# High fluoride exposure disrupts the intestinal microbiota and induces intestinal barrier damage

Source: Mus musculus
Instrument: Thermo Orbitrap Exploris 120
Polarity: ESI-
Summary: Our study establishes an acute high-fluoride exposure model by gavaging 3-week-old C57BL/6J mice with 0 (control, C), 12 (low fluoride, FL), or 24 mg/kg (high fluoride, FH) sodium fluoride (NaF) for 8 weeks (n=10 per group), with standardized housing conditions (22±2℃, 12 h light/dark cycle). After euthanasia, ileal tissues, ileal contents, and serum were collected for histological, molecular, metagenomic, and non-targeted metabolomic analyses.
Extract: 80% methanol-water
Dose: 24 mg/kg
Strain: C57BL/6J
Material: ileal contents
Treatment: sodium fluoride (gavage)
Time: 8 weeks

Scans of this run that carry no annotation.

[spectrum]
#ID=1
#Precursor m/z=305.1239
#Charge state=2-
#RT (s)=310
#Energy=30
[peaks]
[305.1239,100],[96.9600,2],[513.2850,2],[246.7793,1]

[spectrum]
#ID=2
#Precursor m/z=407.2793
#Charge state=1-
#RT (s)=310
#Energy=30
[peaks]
[407.2782,100],[407.4203,1],[407.1364,1],[407.3917,1]

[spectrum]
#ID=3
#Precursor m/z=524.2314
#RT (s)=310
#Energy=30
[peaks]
[152.9954,100],[437.2663,53],[524.2289,30],[78.9589,13],[171.0061,4],[275.1195,2]
[509.2086,2],[179.0254,2],[494.1849,2],[79.9573,2]

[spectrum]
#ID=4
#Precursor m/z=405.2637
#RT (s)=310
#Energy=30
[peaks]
[405.2634,100],[361.2745,1]

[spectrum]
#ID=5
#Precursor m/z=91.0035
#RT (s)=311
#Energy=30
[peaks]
[44.9981,100]

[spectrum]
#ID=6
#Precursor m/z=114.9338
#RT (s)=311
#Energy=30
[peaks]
[114.9338,100],[99.9257,4],[97.9311,2]

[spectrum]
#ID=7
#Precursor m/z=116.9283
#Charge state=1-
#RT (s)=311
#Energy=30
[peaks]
[116.9283,100],[99.9256,2],[73.0294,1]

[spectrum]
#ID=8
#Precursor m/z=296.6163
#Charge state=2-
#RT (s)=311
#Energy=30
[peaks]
[296.6161,100],[96.9600,3],[496.2729,3],[497.2784,1]

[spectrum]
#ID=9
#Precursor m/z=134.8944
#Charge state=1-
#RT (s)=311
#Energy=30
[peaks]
[134.8943,100],[134.8662,2],[134.9212,1],[134.9155,1]

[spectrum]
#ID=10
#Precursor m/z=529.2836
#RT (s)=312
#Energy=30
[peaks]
[529.2817,100],[116.9283,2],[297.1180,1],[461.3044,1],[96.9600,1]

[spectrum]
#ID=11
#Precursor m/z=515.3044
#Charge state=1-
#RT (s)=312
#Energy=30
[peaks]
[515.2990,100],[479.3329,1]

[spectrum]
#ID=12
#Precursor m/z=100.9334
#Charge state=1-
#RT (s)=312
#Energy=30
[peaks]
[100.9333,100],[99.9258,1],[101.0243,1]

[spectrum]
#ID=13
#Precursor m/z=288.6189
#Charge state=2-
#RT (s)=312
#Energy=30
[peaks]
[288.6187,100],[96.9599,3],[480.2776,3],[481.2791,1]

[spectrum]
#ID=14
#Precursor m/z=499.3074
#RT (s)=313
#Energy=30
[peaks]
[499.3037,100],[387.2159,2],[463.3029,2],[79.9573,2],[419.2426,2],[80.9653,1]
[404.2241,1],[297.1189,1],[417.2278,1],[116.9281,1]

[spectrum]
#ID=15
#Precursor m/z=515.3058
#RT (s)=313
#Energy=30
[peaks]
[515.2995,100],[479.3363,1]

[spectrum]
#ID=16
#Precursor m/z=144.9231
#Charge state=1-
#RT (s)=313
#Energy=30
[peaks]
[100.9333,100],[101.9335,2],[144.9232,2],[116.9286,1]

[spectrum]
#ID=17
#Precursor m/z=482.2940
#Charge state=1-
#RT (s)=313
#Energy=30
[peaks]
[482.2934,100],[255.2326,7],[152.9955,1],[227.0331,1]

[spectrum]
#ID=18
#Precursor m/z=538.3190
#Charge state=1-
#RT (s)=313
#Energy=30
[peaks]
[538.3194,100],[152.9955,12],[451.2811,3],[432.2246,2],[437.2633,2],[78.9590,1]
[299.1191,1],[124.0073,1],[310.2817,1],[79.9574,1]

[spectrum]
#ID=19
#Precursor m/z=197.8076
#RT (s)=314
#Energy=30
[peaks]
[197.8074,100],[162.8387,63],[160.8417,24]

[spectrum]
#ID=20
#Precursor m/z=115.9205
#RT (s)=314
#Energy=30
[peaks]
[115.9204,100],[99.9256,4]

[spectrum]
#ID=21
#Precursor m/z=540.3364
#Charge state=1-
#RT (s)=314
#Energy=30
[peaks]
[540.3354,100],[60.0385,4],[255.2316,1],[60.0343,1],[96.9603,1],[152.9958,1]
[434.2231,1]

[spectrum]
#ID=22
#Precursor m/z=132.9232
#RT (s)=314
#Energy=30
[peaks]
[115.9205,100],[132.9231,42],[100.9334,22],[116.9204,3],[101.9333,1]

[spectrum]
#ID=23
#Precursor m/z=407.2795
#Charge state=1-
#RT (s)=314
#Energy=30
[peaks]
[407.2754,100],[145.0981,2],[363.2867,1]

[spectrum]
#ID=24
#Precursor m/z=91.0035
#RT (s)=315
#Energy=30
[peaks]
[44.9981,100]

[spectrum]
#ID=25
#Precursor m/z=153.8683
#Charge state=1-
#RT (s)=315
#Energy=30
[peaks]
[153.8683,100]

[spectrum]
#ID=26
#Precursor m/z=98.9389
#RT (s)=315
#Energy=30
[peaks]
[98.9390,100],[55.0189,3],[71.0135,1],[46.0389,1]

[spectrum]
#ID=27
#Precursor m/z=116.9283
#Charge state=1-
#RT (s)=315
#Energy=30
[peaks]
[116.9282,100],[99.9255,1],[73.0296,1]

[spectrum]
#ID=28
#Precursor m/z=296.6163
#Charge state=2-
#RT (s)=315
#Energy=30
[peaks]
[296.6159,100],[496.2719,3],[96.9599,3],[497.2746,1]

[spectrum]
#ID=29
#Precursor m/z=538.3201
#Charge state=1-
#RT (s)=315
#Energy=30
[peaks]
[538.3196,100],[152.9957,6],[451.2821,2],[113.0240,2],[78.9587,1],[437.2677,1]
[124.0075,1],[274.0761,1],[362.2782,1],[253.2170,1]

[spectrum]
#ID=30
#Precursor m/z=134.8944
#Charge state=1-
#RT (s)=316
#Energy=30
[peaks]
[134.8943,100],[134.8662,2],[134.9217,1]

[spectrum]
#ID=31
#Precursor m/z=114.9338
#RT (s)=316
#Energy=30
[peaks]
[114.9338,100],[99.9256,3],[97.9313,1],[41.9984,1]

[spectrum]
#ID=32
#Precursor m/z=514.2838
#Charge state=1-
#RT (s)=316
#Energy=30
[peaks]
[514.2831,100],[116.9279,1]

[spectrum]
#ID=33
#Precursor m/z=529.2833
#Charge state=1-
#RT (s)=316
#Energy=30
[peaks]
[529.2824,100],[116.9285,1],[96.9597,1],[485.2798,1],[100.9335,1]

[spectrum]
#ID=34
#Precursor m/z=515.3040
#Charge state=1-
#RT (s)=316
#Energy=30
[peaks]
[515.2989,100],[57.2569,3]

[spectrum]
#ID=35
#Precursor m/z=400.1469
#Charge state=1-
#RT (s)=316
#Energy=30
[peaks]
[400.1473,100],[364.1698,55],[103.9125,25],[118.8995,24],[119.9073,11],[135.9022,11]
[99.9258,8],[364.1099,2],[83.9309,2],[320.1813,2]

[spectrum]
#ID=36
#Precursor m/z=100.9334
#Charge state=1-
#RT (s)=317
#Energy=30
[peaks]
[100.9333,100],[99.9254,1],[101.0243,1]

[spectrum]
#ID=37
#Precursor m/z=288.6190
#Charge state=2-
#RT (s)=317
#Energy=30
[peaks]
[288.6187,100],[96.9599,3],[480.2771,3],[481.2780,1]

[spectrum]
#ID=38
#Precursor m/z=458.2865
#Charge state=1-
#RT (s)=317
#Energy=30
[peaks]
[398.2649,100],[458.2921,65],[366.2752,44],[428.2756,43],[104.0351,18],[180.0663,15]
[226.2173,14],[371.2542,14],[384.2875,13],[341.2434,12]

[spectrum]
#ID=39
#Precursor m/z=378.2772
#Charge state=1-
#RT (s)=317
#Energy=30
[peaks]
[311.2223,100],[78.9590,60],[52.9494,28],[342.8774,26]

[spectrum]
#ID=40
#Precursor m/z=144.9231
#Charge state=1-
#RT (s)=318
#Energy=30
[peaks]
[100.9334,100],[144.9231,2],[101.9336,2],[116.9282,1]

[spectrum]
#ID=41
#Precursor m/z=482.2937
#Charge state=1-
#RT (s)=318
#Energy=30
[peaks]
[482.2935,100],[255.2325,4],[152.9957,1],[96.9602,1]

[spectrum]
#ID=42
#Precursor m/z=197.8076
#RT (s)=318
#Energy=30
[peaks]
[197.8075,100],[162.8387,62],[160.8418,23]

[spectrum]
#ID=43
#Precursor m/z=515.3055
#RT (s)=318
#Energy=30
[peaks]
[515.2997,100],[57.2570,3]

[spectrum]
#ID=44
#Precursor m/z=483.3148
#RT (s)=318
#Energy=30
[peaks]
[483.3080,100],[255.2324,28],[152.9958,3],[227.0316,2],[256.2362,1],[439.3259,1]

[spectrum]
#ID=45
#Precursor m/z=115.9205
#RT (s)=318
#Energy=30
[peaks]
[115.9204,100],[99.9256,4]

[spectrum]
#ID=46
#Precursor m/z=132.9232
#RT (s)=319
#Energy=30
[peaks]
[115.9205,100],[132.9232,44],[100.9334,25],[116.9205,4]

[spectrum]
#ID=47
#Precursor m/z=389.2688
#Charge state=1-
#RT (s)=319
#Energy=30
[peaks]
[389.2682,100],[343.2635,1]

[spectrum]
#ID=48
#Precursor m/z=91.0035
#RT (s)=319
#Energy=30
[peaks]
[44.9981,100]

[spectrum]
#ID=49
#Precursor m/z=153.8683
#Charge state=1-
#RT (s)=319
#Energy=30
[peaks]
[153.8683,100],[44.9935,1],[137.8495,1]

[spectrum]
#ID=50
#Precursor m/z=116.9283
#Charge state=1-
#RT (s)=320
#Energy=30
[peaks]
[116.9283,100],[99.9257,1],[73.0292,1]

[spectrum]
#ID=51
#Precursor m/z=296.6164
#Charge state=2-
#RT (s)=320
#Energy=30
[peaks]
[296.6160,100],[96.9599,3],[496.2726,3],[497.2780,1],[134.8943,1]

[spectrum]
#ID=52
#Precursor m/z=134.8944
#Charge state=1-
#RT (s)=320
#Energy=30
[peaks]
[134.8943,100],[134.8662,2],[134.9218,1]

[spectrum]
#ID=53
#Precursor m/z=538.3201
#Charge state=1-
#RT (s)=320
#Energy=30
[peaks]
[538.3195,100],[152.9955,10],[253.2169,4],[451.2805,3],[113.0243,2],[78.9591,2]
[478.2921,1],[437.2669,1],[124.0072,1],[299.1191,1]

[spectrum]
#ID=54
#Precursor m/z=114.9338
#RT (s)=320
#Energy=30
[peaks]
[114.9338,100],[99.9257,3],[97.9312,2]

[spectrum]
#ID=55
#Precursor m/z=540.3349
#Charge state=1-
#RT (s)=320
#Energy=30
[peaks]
[540.3343,100],[60.0384,3],[255.2322,3],[116.9287,1],[152.9961,1],[301.1347,1]
[480.3122,1],[124.0074,1],[494.1958,1]

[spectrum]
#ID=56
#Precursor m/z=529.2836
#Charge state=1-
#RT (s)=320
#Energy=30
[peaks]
[529.2820,100],[116.9283,7],[461.3083,2],[100.9333,2],[483.1636,1],[80.9649,1]
[96.9597,1],[483.3028,1]

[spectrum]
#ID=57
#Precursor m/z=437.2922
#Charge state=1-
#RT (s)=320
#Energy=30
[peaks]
[241.2167,100],[196.0378,11],[395.3261,6],[173.1042,5],[152.9955,5],[392.2869,4]
[396.3305,4],[131.0822,3],[214.0479,2],[312.2380,2]

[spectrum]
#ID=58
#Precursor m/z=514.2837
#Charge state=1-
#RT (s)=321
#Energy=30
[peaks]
[514.2828,100],[513.2858,4],[514.1257,1],[514.4844,1],[514.4440,1]

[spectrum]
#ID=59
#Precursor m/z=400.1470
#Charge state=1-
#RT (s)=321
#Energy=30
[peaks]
[124.0072,100],[400.1465,62],[364.1701,39],[118.8994,15],[103.9125,15],[119.9073,7]
[135.9021,7],[99.9258,4],[199.8509,4],[120.0124,3]

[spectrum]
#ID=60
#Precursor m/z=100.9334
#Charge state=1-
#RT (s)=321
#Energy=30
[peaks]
[100.9333,100],[73.0293,1]
